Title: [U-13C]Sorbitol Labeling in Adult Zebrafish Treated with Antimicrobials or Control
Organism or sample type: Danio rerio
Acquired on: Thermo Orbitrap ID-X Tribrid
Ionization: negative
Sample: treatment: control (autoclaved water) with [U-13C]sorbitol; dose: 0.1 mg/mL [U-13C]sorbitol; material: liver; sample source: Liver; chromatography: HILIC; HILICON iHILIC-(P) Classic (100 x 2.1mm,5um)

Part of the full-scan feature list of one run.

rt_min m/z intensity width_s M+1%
1.29 325.217 5.4e3 6 -
1.29 78.959 4.1e3 12 -
1.30 297.243 2.4e4 6 25
1.30 275.201 2.4e4 4 17
1.30 367.213 2.0e4 4 26
1.30 295.227 1.4e4 6 -
1.30 537.489 9.0e3 4 -
1.30 154.063 6.8e3 3 -
1.30 338.161 6.2e3 3 -
1.30 559.473 6.1e3 5 -
1.30 159.066 4.1e3 3 -
1.30 343.227 3.8e3 3 -
1.30 313.238 3.5e3 14 -
1.30 247.137 3.4e3 6 -
1.30 71.972 3.3e3 3 -
1.30 257.175 3.1e3 4 -
1.31 473.218 8.7e4 6 28
1.31 305.179 5.8e4 7 16
1.31 605.408 2.8e4 9 -
1.31 285.207 1.4e4 5 -
1.31 247.170 1.1e4 6 -
1.31 291.160 7.7e3 4 -
1.31 249.153 7.5e3 3 -
1.31 411.275 6.7e3 4 -
1.31 145.050 6.0e3 5 -
1.31 128.010 4.8e3 66 -
1.31 293.210 4.8e3 10 -
1.31 313.202 3.5e3 2 -
1.32 209.154 8.5e3 13 -
1.32 295.154 6.2e3 9 -
1.32 500.313 4.7e3 7 -
1.32 723.520 3.0e3 3 -
1.32 330.264 2.8e3 3 -
1.32 269.212 1.1e4 8 -
1.32 936.576 9.8e3 5 -
1.32 223.134 9.3e3 4 -
1.32 424.216 8.6e3 7 -
1.32 233.154 8.5e3 11 -
1.32 249.186 7.6e3 5 -
1.32 866.506 6.2e3 4 -
1.32 918.623 5.2e3 5 -
1.32 299.259 4.7e3 7 -
1.32 845.610 4.6e3 8 -
1.32 425.219 4.5e3 4 -
1.32 938.589 4.4e3 5 -
1.32 219.175 3.8e3 10 -
1.32 848.581 3.5e3 6 -
1.33 328.158 1.4e4 5 -
1.33 197.118 1.1e4 6 -
1.33 101.061 9.7e3 4 -
1.33 850.596 9.6e3 6 56
1.33 225.186 7.0e3 5 -
1.33 329.161 6.0e3 3 -
1.33 119.031 5.2e3 2 -
1.33 846.621 4.5e3 5 -
1.33 804.555 3.2e3 6 -
1.34 888.576 4.1e4 6 59
1.34 211.134 2.5e4 6 -
1.34 326.143 1.2e4 5 -
1.34 376.180 6.4e3 3 -
1.34 384.185 4.9e3 6 -
1.34 242.148 2.9e3 2 -
1.34 838.560 5.5e4 6 44
1.34 818.591 5.1e4 6 47
1.34 890.591 4.3e4 6 57
1.34 454.227 3.4e4 5 24
1.34 878.592 1.1e4 7 58
1.34 910.558 1.0e4 6 -
1.34 844.607 9.7e3 4 -
1.34 816.553 8.5e3 3 -
1.34 937.579 7.4e3 4 -
1.34 533.312 5.8e3 5 -
1.34 907.534 5.8e3 5 -
1.34 777.526 5.8e3 4 -
1.34 848.544 4.2e3 5 -
1.34 913.580 3.8e3 5 -
1.35 790.539 6.8e4 5 51
1.35 834.529 6.4e4 5 48
1.35 816.576 4.6e4 6 50
1.35 788.523 3.2e4 6 47
1.35 786.508 2.7e4 5 48
1.35 736.492 1.8e4 6 39
1.35 307.155 1.7e4 5 16
1.35 746.513 1.5e4 6 68
1.35 911.564 1.2e4 7 51
1.35 842.591 1.1e4 7 -
1.35 555.273 7.5e3 4 47
1.35 267.196 6.1e3 7 -
1.35 450.232 5.9e3 8 -
1.35 792.576 5.7e3 6 -
1.35 820.514 5.6e3 4 -
1.35 255.196 5.5e3 6 -
1.35 860.543 5.5e3 6 -
1.35 814.560 5.1e3 4 -
1.35 899.565 4.9e3 4 -
1.35 832.513 4.8e3 6 -
1.35 460.237 4.4e3 5 -
1.35 263.165 3.6e3 3 -
1.36 378.232 5.8e4 5 19
1.36 297.170 2.8e4 5 20
1.36 862.560 2.0e4 6 66
1.36 807.501 1.7e4 6 39
1.36 909.549 1.1e4 5 -
1.36 760.492 5.0e3 5 -
1.36 772.529 4.6e3 5 58
1.36 814.538 4.2e3 3 -
1.36 311.223 3.7e3 7 -
1.36 876.575 3.0e3 6 -
1.36 301.203 2.9e3 4 -
1.37 885.549 9.4e4 5 50
1.37 883.534 5.8e4 5 57
1.37 193.159 2.0e4 5 15
1.37 73.295 1.6e4 6 -
1.37 367.233 1.0e4 3 -
1.37 776.524 9.2e3 7 -
1.37 841.579 8.5e3 6 -
1.37 241.180 7.9e3 5 -
1.37 389.164 7.7e3 5 -
1.37 224.165 7.4e3 4 -
1.37 738.507 6.5e3 5 35
1.37 285.170 5.5e3 9 -
1.37 374.201 5.3e3 6 -
1.37 603.354 4.4e3 4 -
1.37 817.557 3.5e3 7 -
1.38 220.146 5.5e4 5 7
1.38 587.359 4.6e4 4 40
1.38 881.518 1.7e4 5 54
1.38 207.139 1.2e4 6 -
1.38 376.216 5.9e3 5 -
1.38 527.305 5.1e3 7 -
1.38 372.185 5.0e3 4 -
1.38 855.503 4.8e3 4 79
1.38 432.206 4.1e3 2 -
1.38 529.320 3.9e3 6 -
1.38 871.533 3.8e3 3 -
1.38 200.173 2.7e4 5 -
1.38 73.294 1.4e4 6 -
1.38 269.139 8.2e3 12 -
1.38 173.424 7.4e3 4 -
1.38 296.183 6.7e3 6 -
1.38 861.548 5.4e3 6 -
1.38 398.200 4.4e3 5 -
1.38 821.517 3.8e3 5 -
1.38 361.205 3.7e3 3 -
1.38 349.187 3.4e3 4 -
1.38 73.546 3.4e3 5 -
1.38 272.186 3.2e3 5 -
1.38 73.545 3.0e3 7 -
1.38 73.420 2.8e3 2 -
1.39 329.152 6.1e4 6 20
1.39 286.202 4.4e4 4 13
1.39 806.497 3.6e4 5 -
1.39 318.228 1.6e4 5 -
1.39 300.127 1.1e4 4 -
1.39 271.227 9.7e3 4 -
1.39 857.518 9.4e3 6 48
1.39 378.194 7.7e3 10 -
1.39 375.179 7.5e3 6 -
1.39 836.543 7.4e3 5 -
1.39 843.594 6.5e3 6 -
1.39 287.205 4.7e3 6 -
1.39 269.176 4.5e3 10 -
1.39 257.212 4.3e3 6 -
1.39 748.526 4.0e3 8 -
1.40 227.165 1.1e4 7 -
1.40 407.169 9.5e3 6 -
1.40 442.227 8.4e3 7 -
1.40 440.211 7.6e3 12 -
1.40 348.184 6.6e3 6 -
1.40 331.176 5.6e3 5 -
1.40 276.128 3.9e3 6 -
1.40 239.165 3.7e3 7 -
1.40 314.106 3.5e3 4 -
1.40 809.515 3.3e3 4 -
1.41 513.289 2.0e4 5 32
1.41 197.154 1.2e4 8 -
1.41 370.169 7.0e3 5 -
1.41 130.088 6.0e3 6 -
1.41 871.691 4.1e3 5 -
1.41 211.170 4.1e3 8 -
1.41 125.061 3.9e3 5 -
1.41 103.041 3.4e3 4 -
1.41 355.264 3.0e3 2 -
1.41 517.311 1.6e4 7 -
1.41 346.169 8.7e3 7 -
1.41 293.155 8.5e3 6 -
1.41 325.167 6.5e3 4 -
1.41 226.181 4.9e3 6 -
1.41 205.123 4.5e3 7 -
1.41 117.019 4.4e3 8 -
1.41 287.105 4.4e3 3 -
1.41 169.050 4.0e3 6 -
1.41 68.996 3.6e3 5 -
1.41 277.144 3.2e3 6 -
1.42 162.983 7.8e3 3 -
1.42 228.069 7.6e3 6 -
1.42 197.156 6.3e3 4 -
1.42 518.303 5.3e3 5 -
1.42 123.903 3.3e3 5 -
1.43 119.032 6.7e3 3 -
1.43 298.113 6.5e3 4 -
1.43 243.196 5.7e3 5 -
1.43 183.140 5.5e3 2 -
1.43 264.127 3.0e3 5 -
1.44 213.149 2.3e4 6 -
1.44 298.111 8.7e3 7 -
1.44 438.188 7.4e3 5 -
1.44 258.171 6.7e3 6 -
1.44 265.181 4.3e3 10 -
1.44 233.156 3.3e3 3 -
1.45 764.523 6.2e3 3 -
1.45 251.165 5.5e3 5 -
1.45 253.111 5.4e3 4 -
1.45 378.167 3.9e3 4 -
1.45 243.010 2.8e3 6 -
1.45 274.202 7.7e3 4 -
1.45 319.176 4.7e3 6 -
1.46 761.581 2.1e4 5 40
1.46 481.236 1.6e4 4 34
1.46 251.150 1.6e4 3 -
1.46 229.180 1.0e4 4 -
1.46 207.106 8.2e3 4 -
1.46 499.273 7.1e3 5 -
1.46 303.181 4.3e3 8 -
1.46 414.195 3.7e3 3 -
1.46 169.088 3.4e3 4 -
1.46 733.550 3.1e3 3 -
1.47 501.289 1.5e4 5 -
1.47 183.139 1.4e4 6 -
1.47 210.077 5.0e3 8 -
1.47 237.149 4.1e3 3 -
1.48 346.133 5.6e4 3 14
1.48 199.134 3.4e4 5 12
1.48 253.144 1.8e4 5 -
1.48 155.108 1.6e4 4 -
1.48 191.107 1.4e4 3 -
1.48 259.155 1.2e4 5 -
1.48 308.026 9.6e3 5 -
1.48 247.120 6.4e3 4 -
1.48 274.111 5.0e3 6 -
1.48 250.111 4.9e3 2 -
1.48 538.321 5.5e4 4 31
1.48 381.192 3.1e4 3 20
1.48 344.153 2.0e4 4 -
1.48 169.123 1.4e4 5 -
1.48 392.211 1.2e4 5 -
1.48 213.015 1.0e4 4 -
1.48 311.186 9.8e3 3 -
1.48 257.175 9.4e3 3 -
1.48 341.181 8.0e3 3 -
1.48 390.196 7.9e3 5 -
1.48 270.207 7.3e3 2 -
1.48 127.113 6.8e3 3 -
1.48 281.175 6.7e3 4 -
1.48 318.138 6.7e3 4 -
1.48 301.165 3.8e3 4 -
1.49 248.096 9.1e4 2 9
1.49 185.118 8.5e4 3 8
1.49 626.346 6.5e4 2 36
1.49 364.180 6.1e4 2 17
1.49 129.092 5.7e4 3 -
1.49 201.113 5.0e4 5 8
1.49 568.362 3.7e4 3 34
1.49 388.180 3.2e4 3 14
1.49 228.160 2.6e4 3 -
1.49 599.320 2.4e4 2 52
1.49 197.118 2.4e4 3 -
1.49 648.388 2.3e4 3 29
1.49 217.144 2.2e4 5 -
1.49 545.279 2.2e4 3 28
1.49 248.080 2.0e4 2 -
1.49 215.165 2.0e4 3 -
1.49 608.393 1.9e4 3 -
1.49 173.424 1.9e4 3 -
1.49 229.144 1.9e4 4 -
1.49 360.148 1.8e4 5 -
1.49 290.106 1.7e4 2 -
1.49 247.118 1.5e4 4 -
1.49 458.222 1.4e4 3 -
1.49 515.268 1.4e4 2 -
1.49 568.268 1.4e4 2 -
1.49 230.139 1.3e4 2 -
1.49 617.273 1.3e4 2 -
1.49 408.205 1.3e4 1 -
1.49 259.118 1.2e4 4 -
1.49 543.300 1.2e4 3 -
1.49 409.236 1.2e4 2 -
1.49 295.155 1.1e4 2 -
1.49 576.330 1.1e4 3 -
1.49 540.366 1.1e4 3 -
1.49 386.164 9.8e3 3 -
1.49 247.082 9.4e3 3 -
1.49 273.170 9.2e3 3 -
1.49 273.134 8.9e3 3 -
1.49 292.123 8.8e3 2 -
1.49 183.066 8.5e3 2 -
1.49 610.408 8.2e3 1 -
1.49 287.150 7.9e3 3 -
1.49 132.951 7.1e3 2 -
1.49 87.045 6.7e3 3 -
1.49 82.041 6.5e3 4 -
1.49 277.130 6.3e3 3 -
1.49 167.107 6.0e3 3 -
1.49 246.080 6.0e3 3 -
1.49 221.081 5.8e3 5 -
1.49 251.152 5.5e3 5 -
1.49 305.160 5.3e3 8 -
1.49 530.910 5.1e3 2 -
1.49 153.056 5.1e3 5 -
1.49 153.092 5.0e3 4 -
1.49 182.009 4.9e3 4 -
1.49 290.142 4.8e3 2 -
1.49 181.123 4.8e3 4 -
1.49 162.023 4.5e3 3 -
1.49 231.087 4.4e3 5 -
1.49 317.161 4.4e3 4 -
1.49 141.055 4.3e3 5 -
1.49 257.103 4.2e3 4 -
1.49 79.956 3.9e3 2 -
1.49 109.041 3.4e3 36 -
1.50 578.346 1.1e5 3 35
1.50 177.092 9.6e4 3 12
1.50 245.049 9.5e4 3 11
1.50 524.278 8.8e4 3 28
1.50 547.294 7.0e4 3 30
1.50 582.377 6.8e4 3 32
1.50 183.102 5.6e4 3 -
1.50 175.097 4.9e4 4 -
1.50 169.087 4.1e4 3 -
1.50 362.164 3.9e4 3 21
1.50 199.097 3.7e4 4 -
1.50 478.294 3.6e4 3 29
1.50 517.284 3.4e4 3 37
1.50 264.091 3.3e4 3 -
1.50 132.825 3.0e4 3 -
1.50 214.145 2.9e4 3 -
1.50 231.123 2.7e4 3 -
1.50 476.278 2.7e4 3 33
1.50 132.827 2.6e4 3 -
1.50 115.076 2.5e4 3 -
1.50 545.315 2.4e4 3 42
1.50 506.325 2.0e4 3 -
1.50 238.075 2.0e4 2 -
1.50 213.113 1.9e4 3 -
1.50 203.128 1.9e4 4 -
1.50 201.149 1.9e4 3 -
1.50 256.064 1.8e4 3 -
1.50 619.288 1.7e4 3 -
1.50 532.322 1.7e4 3 -
1.50 397.187 1.7e4 3 -
1.50 436.283 1.7e4 3 -
1.50 336.149 1.7e4 3 -
1.50 243.123 1.6e4 3 -
1.50 613.303 1.6e4 3 -
1.50 524.299 1.6e4 2 -
1.50 220.065 1.5e4 2 -
1.50 552.331 1.5e4 3 -
1.50 527.268 1.4e4 3 32
1.50 203.092 1.4e4 5 -
1.50 466.293 1.3e4 3 36
1.50 101.061 1.3e4 5 -
1.50 222.080 1.2e4 3 -
1.50 245.139 1.2e4 3 -
1.50 372.167 1.2e4 4 -
1.50 260.059 1.1e4 2 -
1.50 380.174 1.1e4 2 -
1.50 285.126 1.1e4 3 -
1.50 255.160 1.1e4 4 -
1.50 508.341 1.1e4 2 -
1.50 133.077 1.1e4 2 -
1.50 538.352 1.1e4 2 -
1.50 243.160 1.1e4 4 -
1.50 197.082 1.0e4 6 -
1.50 496.267 1.0e4 2 -
1.50 332.117 1.0e4 3 -
1.50 193.087 1.0e4 4 -
1.50 345.192 1.0e4 4 -
1.50 341.160 9.9e3 4 -
1.50 168.103 9.0e3 2 -
1.50 213.076 9.0e3 3 -
1.50 447.311 8.9e3 3 -
1.50 133.076 8.8e3 3 -
1.50 200.129 8.6e3 3 -
1.50 237.124 8.1e3 3 -
1.50 384.185 8.1e3 3 -
1.50 135.045 7.9e3 3 -
1.50 315.181 7.4e3 3 -
1.50 128.036 6.5e3 5 -
1.50 88.040 6.4e3 5 -
1.50 167.071 6.4e3 5 -
1.50 181.087 6.2e3 3 -
1.50 497.166 5.8e3 3 -
1.50 111.020 5.7e3 7 -
1.50 275.113 5.6e3 3 -
1.50 330.138 5.6e3 3 -
1.50 304.123 5.4e3 2 -
1.50 342.138 5.4e3 2 -
1.50 334.133 5.3e3 3 -
1.50 231.160 5.2e3 3 -
1.50 99.009 5.1e3 3 -
